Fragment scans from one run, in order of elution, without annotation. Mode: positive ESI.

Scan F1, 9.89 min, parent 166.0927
{"Mz": [83.0634,107.0585,108.8735,124.0871,125.0843,148.0860,149.1144],
 "height": [8,5,4,100,8,10,4]}

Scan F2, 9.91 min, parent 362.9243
{"Mz": [90.9753,158.9637,161.0231,222.0685,226.0640,226.9512,227.9540,294.9013,361.1082,361.1506],
 "height": [51,86,10,9,9,100,14,10,10,34]}

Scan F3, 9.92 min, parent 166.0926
{"Mz": [84.0430,107.0595,124.0872,125.0700,125.0856,125.1059,148.0888,150.0718],
 "height": [4,6,100,9,5,3,4,5]}

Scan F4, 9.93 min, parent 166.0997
{"Mz": [83.0607,84.0408,109.0748,124.0861,125.0696,125.0899,148.0910,150.0663,166.0976],
 "height": [2,4,2,55,7,5,5,2,100]}

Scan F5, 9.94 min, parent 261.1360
{"Mz": [90.9794,125.0333,126.0069,126.0263,133.9943,135.0076,139.1064,160.1308,218.1316,261.1332],
 "height": [25,6,5,22,6,7,9,8,5,100]}

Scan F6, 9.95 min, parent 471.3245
{"Mz": [123.0388,147.0001,233.0311,255.0866,295.8944,325.1212,401.1754,417.4174,469.3463,471.3275],
 "height": [7,7,7,6,8,6,7,8,10,100]}

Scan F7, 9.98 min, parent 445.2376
{"Mz": [90.9750,107.9670,147.0128,156.0147,213.9781,226.9438,331.9329,443.2243,443.3317,445.2392],
 "height": [16,9,7,7,9,11,13,10,48,100]}

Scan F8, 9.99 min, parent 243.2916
{"Mz": [85.0989,107.9490,107.9669,125.9793,133.9747,158.9651,163.0900,189.1145,200.0964,243.2924],
 "height": [18,26,70,18,20,32,25,22,20,100]}

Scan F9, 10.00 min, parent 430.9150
{"Mz": [90.9769,104.9951,158.9643,161.1357,226.9526,258.0104,269.0698,427.2462,428.3049,429.2815],
 "height": [13,8,38,9,100,9,7,6,21,41]}

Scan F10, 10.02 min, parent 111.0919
{"Mz": [109.0209,111.0913],
 "height": [6,100]}

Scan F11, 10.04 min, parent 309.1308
{"Mz": [87.9764,101.0629,106.9530,172.9787,195.9759,241.0259,250.0761,294.1362,307.1512,309.1325],
 "height": [7,8,13,12,15,8,7,8,23,100]}

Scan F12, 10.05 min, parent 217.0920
{"Mz": [80.9472,82.9437,90.9784,123.0895,131.9921,158.0912,158.9653,170.9623,177.1340,178.0974],
 "height": [100,17,15,17,18,17,15,17,18,17]}

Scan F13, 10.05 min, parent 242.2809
{"Mz": [85.0977,90.9767,144.0814,152.9659,170.0848,172.9744,195.9725,198.1060,213.9833],
 "height": [48,68,52,59,66,66,100,82,73]}

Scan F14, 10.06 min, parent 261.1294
{"Mz": [90.9754,91.9565,126.0278,144.0794,148.0109,180.0785,203.1324,216.0688,245.1602,261.1326],
 "height": [45,7,14,6,7,6,6,7,6,100]}

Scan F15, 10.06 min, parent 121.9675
{"Mz": [120.9806,121.9657,122.0687,122.0976],
 "height": [7,98,25,100]}

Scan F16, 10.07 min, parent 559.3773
{"Mz": [87.0407,90.9758,158.9626,226.9467,380.7711,460.6819,556.3777,557.3055,557.5029,559.3806],
 "height": [16,11,8,9,7,7,10,11,10,100]}

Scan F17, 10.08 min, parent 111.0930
{"Mz": [97.0739,100.0108,109.0201,111.0915],
 "height": [5,10,11,100]}

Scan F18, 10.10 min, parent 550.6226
{"Mz": [87.0421,204.9845,226.9507,265.1451,298.3473,322.1696,337.1025,413.0010,463.0019,550.6271],
 "height": [5,5,16,5,12,7,7,7,6,100]}

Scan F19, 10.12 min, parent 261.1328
{"Mz": [87.9796,90.9762,126.0280,155.0611,189.0900,220.1207,221.1496,226.1342,243.1449,261.1320],
 "height": [6,9,19,5,6,5,6,5,9,100]}

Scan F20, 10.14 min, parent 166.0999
{"Mz": [81.0439,83.0608,84.0435,109.0690,123.0941,124.0535,124.0867,125.0692,125.0887,166.0971],
 "height": [4,8,7,3,3,3,85,3,7,100]}

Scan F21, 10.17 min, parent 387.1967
{"Mz": [153.0784,169.0329,190.0227,216.9189,298.1492,341.2015,342.1915,385.1862,385.2543,387.1978],
 "height": [11,12,12,9,11,11,11,10,41,100]}

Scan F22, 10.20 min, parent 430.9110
{"Mz": [90.9764,158.9660,169.0401,226.9523,259.0027,285.8474,305.9825,327.2183,328.9360,429.2844],
 "height": [43,38,11,100,12,12,12,11,20,68]}

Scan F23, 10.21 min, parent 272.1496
{"Mz": [135.0001,148.0872,149.0722,189.1137,213.1011,219.1470,230.1350,270.1667,270.2785,272.1517],
 "height": [13,25,13,11,12,10,59,11,56,100]}

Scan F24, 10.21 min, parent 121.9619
{"Mz": [121.0369,121.0883,121.9664,122.0714,122.0969],
 "height": [6,5,100,22,39]}

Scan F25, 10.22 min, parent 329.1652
{"Mz": [90.9748,153.0963,158.9690,183.0653,195.9730,197.0766,198.9615,284.1630,313.1925,327.1996],
 "height": [100,21,61,19,21,28,22,19,19,26]}

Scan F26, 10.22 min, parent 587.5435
{"Mz": [158.9677,184.8996,195.9694,235.9654,263.9648,368.9561,426.9182,494.8999,530.0101,587.5450],
 "height": [15,13,15,17,14,16,13,16,13,100]}

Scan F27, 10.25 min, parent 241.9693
{"Mz": [90.9763,107.9705,122.0724,152.9639,170.0941,173.9930,196.9900,202.9969,203.0808,215.1240],
 "height": [41,100,32,47,28,39,32,28,30,29]}

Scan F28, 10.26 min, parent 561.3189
{"Mz": [90.9753,195.9728,234.0147,258.0088,379.9274,476.9714,515.3159,559.3775,559.5167,561.3210],
 "height": [12,9,11,10,9,11,14,100,91,86]}

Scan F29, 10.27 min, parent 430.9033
{"Mz": [90.9758,158.9641,168.0462,226.8956,226.9517,255.0113,295.8962,428.2418,428.3126,429.2814],
 "height": [23,22,7,9,100,8,9,8,20,45]}

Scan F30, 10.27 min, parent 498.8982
{"Mz": [87.0439,90.9760,158.9648,195.9659,226.9538,362.9246,364.9474,430.9192,496.3306,497.2272],
 "height": [14,20,35,8,100,23,10,10,13,9]}

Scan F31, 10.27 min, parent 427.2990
{"Mz": [87.9757,90.9770,158.9657,226.9517,233.0304,359.2173,425.2210,425.2478,425.2856,427.3029],
 "height": [6,16,13,37,8,7,10,10,6,100]}

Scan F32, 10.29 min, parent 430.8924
{"Mz": [90.9763,92.9818,158.9628,191.0315,193.0078,226.9518,263.9647,362.1798,428.3002,429.2866],
 "height": [24,5,23,5,6,100,5,5,9,23]}

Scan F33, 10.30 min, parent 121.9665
{"Mz": [105.0463,121.9647],
 "height": [13,100]}

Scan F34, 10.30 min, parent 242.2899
{"Mz": [87.9784,90.9755,106.9483,143.0501,173.9891,178.1555,188.2111,195.9700,199.1227],
 "height": [22,22,100,33,26,43,51,75,39]}

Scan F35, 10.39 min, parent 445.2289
{"Mz": [148.0067,195.9684,226.9503,259.0335,263.9632,281.7177,331.9449,399.2311,443.2878,443.3357],
 "height": [21,39,28,17,30,17,24,17,32,100]}

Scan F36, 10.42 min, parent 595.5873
{"Mz": [158.9641,195.9689,226.9526,263.9630,300.9569,331.9450,368.9566,386.9575,408.9444,504.9298],
 "height": [28,32,39,18,15,19,50,20,17,100]}

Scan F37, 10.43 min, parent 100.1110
{"Mz": [83.0856,100.1116],
 "height": [74,100]}

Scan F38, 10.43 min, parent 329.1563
{"Mz": [87.9788,90.9751,105.0033,158.9629,169.0315,207.1252,208.9173,253.1417,327.1399,329.1587],
 "height": [6,18,7,13,6,10,9,8,11,100]}

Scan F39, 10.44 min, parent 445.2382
{"Mz": [158.9647,171.0018,226.9528,263.9636,331.9477,399.2435,443.2289,443.2712,443.3330,445.2408],
 "height": [6,7,8,10,7,14,7,7,28,100]}

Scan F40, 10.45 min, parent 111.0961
{"Mz": [97.0049],
 "height": [100]}

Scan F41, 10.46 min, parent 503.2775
{"Mz": [169.0406,230.9842,233.0233,307.9842,324.0005,399.2416,457.2755,501.2747,501.3397,501.3835],
 "height": [68,77,75,57,52,60,63,65,100,100]}

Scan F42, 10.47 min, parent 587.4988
{"Mz": [140.0672,233.0371,300.9538,303.0389,331.9467,451.0102,529.7643,583.8736,585.2925,585.4009],
 "height": [51,51,60,77,53,51,51,84,93,100]}

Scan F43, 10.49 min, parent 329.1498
{"Mz": [90.9764,120.0780,123.0417,124.0871,137.0598,158.9614,197.0813,211.0899,295.1222,327.2364],
 "height": [100,49,58,40,71,40,42,41,40,59]}

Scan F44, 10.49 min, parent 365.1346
{"Mz": [90.9758,97.0980,111.0386,142.1732,158.9635,171.1011,226.9512,227.9561,363.1746,365.1375],
 "height": [38,5,7,5,24,6,47,6,9,100]}

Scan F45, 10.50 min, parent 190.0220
{"Mz": [87.9772,104.0065,105.0040,122.0199,132.0816,148.9915,166.0537,173.0690,173.0951,190.0187],
 "height": [41,100,22,9,8,9,10,13,10,8]}

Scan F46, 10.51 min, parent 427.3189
{"Mz": [140.1123,158.9640,159.0112,163.0770,226.9520,259.0392,312.3246,358.8981,425.2171,425.3026],
 "height": [15,15,20,14,100,15,15,18,15,38]}

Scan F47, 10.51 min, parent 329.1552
{"Mz": [90.9755,91.9774,149.0584,158.9717,165.1116,181.0827,183.0614,191.0661,225.1056,329.1566],
 "height": [17,8,5,5,5,6,6,6,6,100]}

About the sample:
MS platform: impact
Sample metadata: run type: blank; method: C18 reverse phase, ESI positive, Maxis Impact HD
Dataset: Malawi Legume Study
